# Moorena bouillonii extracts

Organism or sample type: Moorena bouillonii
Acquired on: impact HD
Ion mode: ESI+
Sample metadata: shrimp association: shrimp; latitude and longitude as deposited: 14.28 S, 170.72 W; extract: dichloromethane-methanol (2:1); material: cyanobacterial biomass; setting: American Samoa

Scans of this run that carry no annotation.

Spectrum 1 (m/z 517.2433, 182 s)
> 40 %: 388.2377; 517.2421 | 10–40 %: 389.2408; 515.3431 | ≤ 10 %: 208.0748; 276.1820; 308.0923; 318.0748; 336.0884; 387.2253; 390.2438; 431.1657; 432.1695; 489.2480

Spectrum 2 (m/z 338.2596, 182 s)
> 40 %: 98.0307; 116.0432; 338.2585 | 10–40 %: 83.0540; 111.0891; 149.1094 | ≤ 10 %: 69.0363; 70.0314; 81.0378; 95.0557; 97.0715; 107.0576; 109.0732; 111.0528; 117.0472; 121.0753; 123.0909; 135.0920; 205.1746; 223.1877; 256.2492; 268.1762

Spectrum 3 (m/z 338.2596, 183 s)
> 40 %: 98.0306; 116.0436; 338.2589 | 10–40 %: 69.0364; 83.0535; 111.0891; 149.1090 | ≤ 10 %: 70.0316; 81.0381; 93.0402; 95.0560; 97.0718; 99.0328; 107.0589; 109.0739; 111.0528; 117.0466; 121.0750; 123.0913; 135.0929; 139.0880; 205.1777

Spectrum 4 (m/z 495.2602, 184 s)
> 40 %: 113.0322; 212.0679; 268.0980; 467.2648 | 10–40 %: 97.0353; 127.0064; 129.0224; 155.0048; 211.1152; 213.0704; 254.1971; 269.1006; 280.1346; 336.1644; 381.3037; 382.1719; 468.2669; 495.2610 | ≤ 10 %: 200.1460; 236.1853; 316.2162; 334.2287

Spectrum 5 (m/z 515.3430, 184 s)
> 40 %: 388.2390; 515.3425 | 10–40 %: 389.2423 | ≤ 10 %: 276.1812; 390.2447; 431.1651

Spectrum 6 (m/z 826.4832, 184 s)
> 40 %: 156.0793; 256.1764; 383.2824; 444.1907 | 10–40 %: 116.0435; 128.0814; 213.1418; 243.1560; 359.1342; 384.2852; 445.1935; 468.3365; 571.2921; 572.2979; 826.4820 | ≤ 10 %: 100.0828; 182.0435; 182.0967; 257.1786; 331.1379; 499.2601; 584.3163

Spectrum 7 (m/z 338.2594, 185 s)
> 40 %: 98.0306; 116.0434; 338.2589 | 10–40 %: 69.0359; 83.0536; 111.0889; 149.1089 | ≤ 10 %: 70.0315; 81.0381; 93.0395; 95.0558; 97.0715; 99.0332; 107.0572; 109.0733; 117.0468; 121.0745; 123.0903; 135.0921; 153.1057; 163.1253; 205.1756

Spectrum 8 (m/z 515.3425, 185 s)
> 40 %: 388.2384; 515.3427 | 10–40 %: 389.2419 | ≤ 10 %: 276.1804; 390.2450

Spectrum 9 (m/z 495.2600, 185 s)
> 40 %: 113.0322 | 10–40 %: 212.0676; 236.1855; 254.1971; 268.0975; 316.2162; 334.2276; 381.3035; 467.2642 | ≤ 10 %: 97.0349; 100.0827; 114.0356; 127.0068; 155.0046; 211.1152; 255.2001; 335.2961; 350.2598; 363.2921; 382.1716; 382.3067; 468.2679

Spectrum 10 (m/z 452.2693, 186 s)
> 40 %: 102.0628; 416.2871; 452.2718 | 10–40 %: 120.0753; 370.2670; 384.2604; 392.2477; 417.2864; 418.2841 | ≤ 10 %: 103.0660; 121.0773; 141.0520; 223.0644; 350.2209; 360.2449; 371.2767; 376.2142; 385.2601; 386.2579; 393.2523; 396.1917; 398.2722

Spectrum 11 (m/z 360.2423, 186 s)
> 40 %: 360.2424 | 10–40 %: 138.0290 | ≤ 10 %: 98.0303; 120.0151; 350.2316

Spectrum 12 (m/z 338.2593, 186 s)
> 40 %: 98.0305; 116.0435; 338.2588 | 10–40 %: 69.0358; 83.0539; 111.0890; 149.1091 | ≤ 10 %: 70.0317; 81.0380; 93.0396; 95.0557; 97.0718; 99.0339; 107.0567; 109.0729; 111.0523; 117.0463; 121.0746; 123.0909; 135.0916; 153.1040; 223.1886

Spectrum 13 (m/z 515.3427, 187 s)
> 40 %: 388.2386 | 10–40 %: 389.2419; 515.3423 | ≤ 10 %: 276.1801; 390.2440

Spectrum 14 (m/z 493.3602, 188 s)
> 40 %: 113.0322 | 10–40 %: 236.1854; 254.1968; 316.2159; 334.2277; 381.3032 | ≤ 10 %: 81.0016; 100.0827; 114.0356; 146.0937; 212.0676; 237.1885; 255.2001; 280.1782; 288.2191; 317.2196; 322.2627; 335.2306; 335.2965; 350.2600; 363.2919; 382.3063

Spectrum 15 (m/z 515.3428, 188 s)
> 40 %: 388.2383; 515.3425 | 10–40 %: 389.2415 | ≤ 10 %: 276.1803; 390.2441

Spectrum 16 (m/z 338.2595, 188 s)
> 40 %: 98.0305; 116.0432; 338.2594 | 10–40 %: 69.0357; 83.0537; 111.0897; 149.1091 | ≤ 10 %: 70.0313; 93.0396; 95.0554; 97.0345; 97.0712; 99.0334; 107.0569; 109.0728; 111.0518; 117.0468; 121.0747; 123.0905; 135.0923; 205.1772; 282.1937

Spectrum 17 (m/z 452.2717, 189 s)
> 40 %: 452.2718 | 10–40 %: 370.2653; 392.2486 | ≤ 10 %: 81.0387; 102.0628; 107.0578; 120.0742; 135.0910; 141.0540; 154.0635; 194.0979; 209.1722; 223.0647; 224.0686; 371.2698; 372.2754; 385.2495; 393.2511; 394.2549; 416.2851; 417.2899; 418.2820

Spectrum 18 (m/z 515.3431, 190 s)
> 40 %: 388.2387 | 10–40 %: 389.2422; 515.3427 | ≤ 10 %: 276.1807; 390.2451

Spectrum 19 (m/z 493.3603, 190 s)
> 40 %: 113.0322 | 10–40 %: 236.1850; 254.1972; 316.2165; 334.2283; 381.3031 | ≤ 10 %: 100.0826; 114.0358; 146.0931; 237.1888; 255.2010; 280.1772; 288.2210; 317.2194; 322.2643; 335.2318; 335.2958; 350.2603; 353.3076; 363.2927; 382.3069; 461.3323

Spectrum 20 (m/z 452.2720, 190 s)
> 40 %: 452.2721 | 10–40 %: 370.2651; 392.2487 | ≤ 10 %: 91.0235; 102.0620; 120.0748; 121.0751; 128.0453; 141.0549; 154.0643; 194.0993; 209.1718; 223.0648; 224.0672; 371.2661; 372.2705; 384.2589; 393.2526; 398.2773; 416.2849; 417.2896; 418.2867

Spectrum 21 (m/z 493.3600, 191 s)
> 40 %: 113.0322 | 10–40 %: 236.1855; 254.1973; 316.2169; 334.2274; 381.3040 | ≤ 10 %: 100.0830; 114.0360; 146.0938; 237.1885; 255.2006; 288.2196; 317.2200; 322.2628; 335.2316; 335.2957; 350.2599; 353.3080; 363.2925; 382.3063

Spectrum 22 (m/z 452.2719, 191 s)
> 40 %: 452.2721 | 10–40 %: 370.2660; 392.2482 | ≤ 10 %: 70.0317; 93.0411; 102.0625; 105.0408; 109.0722; 120.0757; 128.0456; 141.0544; 143.0670; 147.0957; 194.0997; 223.0647; 371.2683; 384.2610; 393.2531; 394.2608; 416.2863; 417.2861; 418.2846

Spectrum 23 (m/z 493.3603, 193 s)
> 40 %: 113.0321 | 10–40 %: 236.1854; 254.1968; 316.2164; 334.2278; 381.3032 | ≤ 10 %: 81.0016; 100.0825; 114.0358; 146.0942; 255.1994; 280.1779; 288.2202; 317.2199; 322.2632; 335.2313; 335.2968; 350.2594; 363.2919; 382.3066; 461.3335

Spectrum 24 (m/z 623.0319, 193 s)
> 40 %: 540.0038; 623.0313 | 10–40 %: 393.9622; 413.9708; 415.9666; 455.9825; 475.9906; 477.9852; 558.0147 | ≤ 10 %: 269.9232; 289.9308; 290.9151; 331.9436; 351.9522; 353.9453; 457.9785; 541.0075

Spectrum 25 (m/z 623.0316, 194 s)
> 40 %: 540.0041; 623.0314 | 10–40 %: 393.9633; 413.9704; 415.9658; 455.9829; 475.9896; 477.9856; 558.0147 | ≤ 10 %: 269.9232; 289.9310; 291.9272; 331.9433; 351.9523; 353.9467; 373.9562; 457.9807; 478.9846; 541.0057

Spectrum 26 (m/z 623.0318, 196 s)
> 40 %: 540.0038; 623.0315 | 10–40 %: 331.9439; 393.9631; 413.9705; 415.9670; 455.9822; 475.9902; 477.9854; 541.0070; 558.0139 | ≤ 10 %: 125.9656; 287.9349; 289.9297; 290.9157; 291.9264; 333.9398; 351.9510; 353.9468; 395.9597; 457.9773; 478.9840

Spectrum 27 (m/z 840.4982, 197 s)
> 40 %: 156.0793; 397.2992; 444.1903 | 10–40 %: 116.0437; 128.0813; 213.1427; 243.1554; 270.1929; 359.1333; 398.3028; 445.1938; 482.3543; 571.2935; 572.2985; 840.4978 | ≤ 10 %: 100.0825; 157.0829; 182.0983; 331.1391; 446.1906; 513.2758; 598.3282

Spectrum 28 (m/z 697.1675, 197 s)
> 40 %: 661.1902; 663.1903 | 10–40 %: 617.2020; 639.4005; 662.1926; 664.1951; 694.4810; 697.1675 | ≤ 10 %: 386.2557; 415.1160; 419.1084; 447.1100; 459.1127; 618.2018; 619.1964; 620.1995; 640.4058; 665.1859; 693.4810; 694.3731; 695.3788; 695.4858

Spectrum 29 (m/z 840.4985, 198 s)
> 40 %: 156.0793; 397.2993; 444.1898 | 10–40 %: 116.0433; 128.0814; 182.0977; 213.1422; 243.1552; 270.1931; 359.1337; 398.3018; 445.1933; 482.3549; 571.2933; 572.2949; 840.4972 | ≤ 10 %: 100.0828; 182.0433; 331.1375; 513.2752; 598.3301; 725.4344

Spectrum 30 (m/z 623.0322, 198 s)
> 40 %: 540.0042; 623.0318 | 10–40 %: 393.9631; 413.9711; 415.9658; 455.9827; 475.9901; 477.9850; 541.0071; 558.0143 | ≤ 10 %: 289.9301; 331.9435; 351.9515; 353.9478; 457.9784

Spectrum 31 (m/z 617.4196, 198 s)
> 40 %: 109.0730; 376.2020; 477.9847; 540.0042 | 10–40 %: 135.0554; 147.0562; 262.1281; 331.9438; 377.2054; 393.9629; 413.9708; 415.9669; 455.9825; 475.9898; 489.2889; 558.0152 | ≤ 10 %: 121.0743; 145.0772; 157.0784; 159.0581; 289.9300; 351.9499

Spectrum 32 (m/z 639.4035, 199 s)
> 40 %: 639.4011 | 10–40 %: 485.2974; 621.3915 | ≤ 10 %: 161.0740; 248.1166; 266.1258; 267.1219; 352.1918; 393.2354; 398.2585; 467.2950; 468.2986; 469.2657; 486.2983; 547.3356; 548.3395; 581.3552; 603.3795; 604.3408; 608.1772; 622.3927; 636.4168

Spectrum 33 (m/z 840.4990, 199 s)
> 40 %: 156.0794; 397.2993; 444.1902 | 10–40 %: 116.0435; 128.0814; 182.0973; 213.1422; 243.1553; 270.1931; 359.1340; 398.3028; 445.1934; 482.3549; 571.2938; 572.2965; 840.4979 | ≤ 10 %: 100.0831; 182.0435; 331.1375; 513.2761; 598.3307; 725.4338

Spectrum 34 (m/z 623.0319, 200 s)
> 40 %: 540.0042; 623.0322 | 10–40 %: 331.9438; 393.9633; 413.9710; 415.9669; 455.9832; 475.9898; 477.9859; 558.0151 | ≤ 10 %: 289.9313; 290.9156; 351.9512; 353.9476; 373.9565; 395.9582; 457.9781; 478.9847; 541.0070

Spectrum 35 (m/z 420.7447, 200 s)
> 40 %: 100.0827; 182.0431 | 10–40 %: 116.0435; 121.0380; 137.1078; 201.1046; 243.1550; 270.1927; 331.1370; 359.1339; 397.2979 | ≤ 10 %: 101.0865; 114.1001; 126.9955; 135.0562; 150.0678; 154.0453; 183.0463; 318.1777; 332.1403; 355.2506; 398.3017

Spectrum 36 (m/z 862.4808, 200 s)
> 40 %: 862.4807 | ≤ 10 %: 359.1348; 412.1587; 444.1923; 483.3128; 484.1860; 537.2485; 593.2765; 594.2784; 595.2796; 708.3438; 709.3481; 710.3372

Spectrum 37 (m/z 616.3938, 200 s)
> 40 %: 376.2022; 616.3924 | 10–40 %: 262.1273; 377.2047; 489.2893 | ≤ 10 %: 109.0733; 135.0551; 147.0572; 159.0588; 161.0720; 171.0956; 210.1306; 233.1365; 263.1311; 263.1609; 378.2108; 393.9628; 477.9846; 490.2927; 502.3191; 540.0034; 558.0154

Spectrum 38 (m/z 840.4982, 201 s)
> 40 %: 156.0793; 397.2992; 444.1901 | 10–40 %: 116.0435; 128.0814; 182.0974; 213.1422; 243.1551; 270.1929; 359.1342; 398.3025; 445.1932; 482.3551; 571.2938; 572.2962; 840.4980 | ≤ 10 %: 100.0828; 182.0430; 331.1375; 513.2754; 598.3307; 725.4337

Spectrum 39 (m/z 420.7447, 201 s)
> 40 %: 100.0829; 182.0435; 331.1374 | 10–40 %: 116.0434; 121.0380; 137.1080; 201.1052; 243.1550; 270.1927; 359.1327; 397.3001 | ≤ 10 %: 98.9974; 101.0872; 114.1003; 126.9952; 150.0678; 154.0459; 276.0927; 332.1391; 355.2500; 360.1367; 398.3024

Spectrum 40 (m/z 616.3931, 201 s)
> 40 %: 376.2021; 616.3923 | 10–40 %: 262.1276; 377.2047; 489.2896 | ≤ 10 %: 109.0730; 135.0555; 147.0574; 159.0582; 161.0741; 167.0849; 197.1139; 210.1299; 232.1146; 263.1305; 378.2073; 393.9644; 475.9918; 477.9840; 490.2949; 540.0029; 558.0161

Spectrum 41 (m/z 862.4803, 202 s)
> 40 %: 862.4802 | ≤ 10 %: 398.2582; 412.1646; 444.1897; 445.1863; 466.1696; 481.2959; 483.3115; 484.1820; 484.3151; 537.2487; 571.2935; 593.2765; 594.2794; 595.2825; 708.3423; 709.3467; 710.3445

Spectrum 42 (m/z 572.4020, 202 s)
> 40 %: 441.3032; 572.4020 | 10–40 %: 346.2264; 442.3065; 459.3147 | ≤ 10 %: 154.0991; 239.1980; 328.2142; 347.2303; 348.2331; 443.3105; 460.3185; 472.3482

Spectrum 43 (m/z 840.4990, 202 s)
> 40 %: 156.0794; 397.2993; 444.1902 | 10–40 %: 116.0434; 128.0815; 213.1422; 243.1554; 270.1932; 359.1341; 398.3025; 445.1930; 482.3553; 571.2938; 572.2968; 840.4976 | ≤ 10 %: 100.0830; 182.0434; 182.0973; 331.1378; 360.1371; 513.2754; 598.3303

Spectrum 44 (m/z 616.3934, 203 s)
> 40 %: 376.2017; 616.3933 | 10–40 %: 262.1276; 377.2051; 489.2904 | ≤ 10 %: 109.0731; 147.0573; 210.1307; 232.1155; 263.1310; 378.2077; 393.9629; 475.9915; 477.9860; 490.2920; 502.3223; 540.0039; 558.0156

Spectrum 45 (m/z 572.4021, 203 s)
> 40 %: 441.3036; 572.4020 | 10–40 %: 346.2263; 442.3070; 459.3151 | ≤ 10 %: 154.1010; 328.2148; 347.2295; 443.3105; 460.3170; 461.3188; 472.3459

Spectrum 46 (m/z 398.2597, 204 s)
> 40 %: 398.2589 | ≤ 10 %: 115.9322; 133.9455; 393.9631; 395.3542

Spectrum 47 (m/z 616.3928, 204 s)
> 40 %: 376.2018; 616.3930 | 10–40 %: 262.1277; 377.2052; 489.2901 | ≤ 10 %: 210.1315; 232.1152; 263.1303; 378.2094; 455.9858; 477.9849; 490.2939; 502.3217; 540.0049; 558.0166; 613.3283

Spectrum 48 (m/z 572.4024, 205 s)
> 40 %: 441.3042; 572.4019 | 10–40 %: 346.2268; 442.3081; 459.3149 | ≤ 10 %: 154.1004; 239.1970; 328.2166; 347.2301; 443.3094; 460.3178; 461.3177; 472.3492

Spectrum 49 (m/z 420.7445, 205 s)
> 40 %: 100.0832; 102.0625; 182.0438; 331.1374; 382.3243 | 10–40 %: 116.0438; 120.0752; 121.0389; 137.1081; 201.1049; 243.1559; 270.1929; 359.1348; 383.3267; 397.3000; 418.3018 | ≤ 10 %: 101.0863; 126.9958; 154.0453; 183.0470; 332.1395; 350.2971

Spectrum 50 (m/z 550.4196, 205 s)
> 40 %: 154.0998; 239.1963 | 10–40 %: 86.0650; 132.0763; 236.1484; 240.1980; 267.1930; 285.2047; 419.3207; 522.4240; 550.4203 | ≤ 10 %: 123.0549; 155.1031; 172.1112; 186.1281; 208.1519; 268.1976; 306.2300; 391.3250; 420.3237; 437.3290; 523.4250

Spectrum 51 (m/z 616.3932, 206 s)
> 40 %: 376.2020; 616.3930 | 10–40 %: 262.1274; 377.2047; 489.2904 | ≤ 10 %: 210.1311; 232.1144; 263.1309; 378.2073; 393.9637; 455.9839; 475.9910; 477.9842; 490.2939; 502.3190; 540.0041; 558.0162

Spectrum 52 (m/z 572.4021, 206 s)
> 40 %: 441.3038; 572.4023 | 10–40 %: 346.2269; 442.3072; 459.3149 | ≤ 10 %: 154.0989; 239.1974; 328.2138; 347.2314; 443.3079; 460.3192; 472.3493

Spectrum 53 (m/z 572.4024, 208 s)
> 40 %: 441.3040; 572.4022 | 10–40 %: 346.2268; 442.3087; 459.3148 | ≤ 10 %: 154.1004; 239.1960; 289.1762; 328.2136; 341.2490; 347.2305; 443.3109; 460.3162; 461.3189; 472.3446

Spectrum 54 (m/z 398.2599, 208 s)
> 40 %: 398.2602 | 10–40 %: 115.9322; 133.9443 | ≤ 10 %: 157.0818; 395.3394

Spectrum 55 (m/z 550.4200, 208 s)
> 40 %: 154.1003; 239.1964 | 10–40 %: 86.0655; 132.0762; 172.1129; 236.1484; 240.1991; 267.1931; 285.2047; 419.3203; 550.4189 | ≤ 10 %: 123.0554; 155.1025; 208.1506; 268.1924; 306.2300; 391.3228; 392.3253; 420.3248; 437.3326; 522.4221; 523.4218

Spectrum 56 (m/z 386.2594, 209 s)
> 40 %: 386.2585 | ≤ 10 %: 111.0551; 114.0629; 142.0979; 192.0809; 198.1662; 199.1708; 268.2505; 269.2550; 322.2645; 324.3154; 358.2365; 384.2329

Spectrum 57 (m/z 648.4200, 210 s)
> 40 %: 648.4200 | 10–40 %: 262.1280; 376.2017; 408.2292; 489.2897; 521.3182 | ≤ 10 %: 210.1319; 232.1155; 253.0924; 263.1308; 294.1566; 310.1497; 366.1814; 377.2051; 409.2332; 474.2902; 490.2944; 493.2866; 522.3206; 534.3519; 616.3945; 617.3950

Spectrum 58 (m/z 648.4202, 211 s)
> 40 %: 648.4194 | 10–40 %: 262.1277; 376.2020; 408.2295; 489.2900; 521.3173 | ≤ 10 %: 210.1310; 232.1144; 252.1083; 253.0890; 263.1313; 294.1556; 310.1511; 366.1820; 377.2054; 409.2321; 474.2867; 490.2942; 493.2859; 522.3207; 616.3935; 617.3940

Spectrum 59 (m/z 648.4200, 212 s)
> 40 %: 648.4200 | 10–40 %: 262.1280; 376.2022; 408.2295; 489.2904; 521.3174 | ≤ 10 %: 197.0603; 210.1314; 232.1150; 252.1062; 253.0897; 263.1300; 294.1564; 310.1516; 366.1806; 377.2065; 409.2331; 490.2939; 493.2853; 522.3208; 616.3937; 617.3978

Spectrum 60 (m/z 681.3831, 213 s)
> 40 %: 681.3827 | 10–40 %: 425.2089 | ≤ 10 %: 210.1283; 215.0724; 251.1106; 279.1432; 329.1956; 362.2061; 374.2588; 375.2578; 426.2115; 507.2899; 508.2929; 639.4025; 677.4771; 678.4657; 679.4333; 679.4868

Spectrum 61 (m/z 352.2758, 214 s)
> 40 %: 98.0306; 116.0435; 352.2753 | 10–40 %: 69.0361; 83.0537; 97.0717; 107.0576; 109.0730; 111.0523; 111.0888; 121.0746; 123.0906; 149.1092; 163.1258 | ≤ 10 %: 70.0323; 95.0554; 99.0338; 125.0705; 135.0916; 137.1084; 219.1957; 237.2039

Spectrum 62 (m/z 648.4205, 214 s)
> 40 %: 648.4199 | 10–40 %: 262.1275; 376.2021; 408.2290; 489.2900; 521.3167 | ≤ 10 %: 210.1312; 232.1150; 252.1050; 253.0911; 263.1313; 294.1562; 310.1518; 366.1795; 377.2062; 409.2328; 474.2922; 490.2937; 493.2885; 522.3180; 616.3939; 617.3959

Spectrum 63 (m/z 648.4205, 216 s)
> 40 %: 648.4201 | 10–40 %: 262.1277; 376.2025; 408.2291; 489.2904; 521.3185 | ≤ 10 %: 210.1323; 232.1145; 252.1068; 253.0903; 263.1306; 294.1561; 310.1517; 366.1816; 374.2574; 377.2053; 409.2332; 474.2914; 490.2931; 522.3210; 616.3931; 617.3967
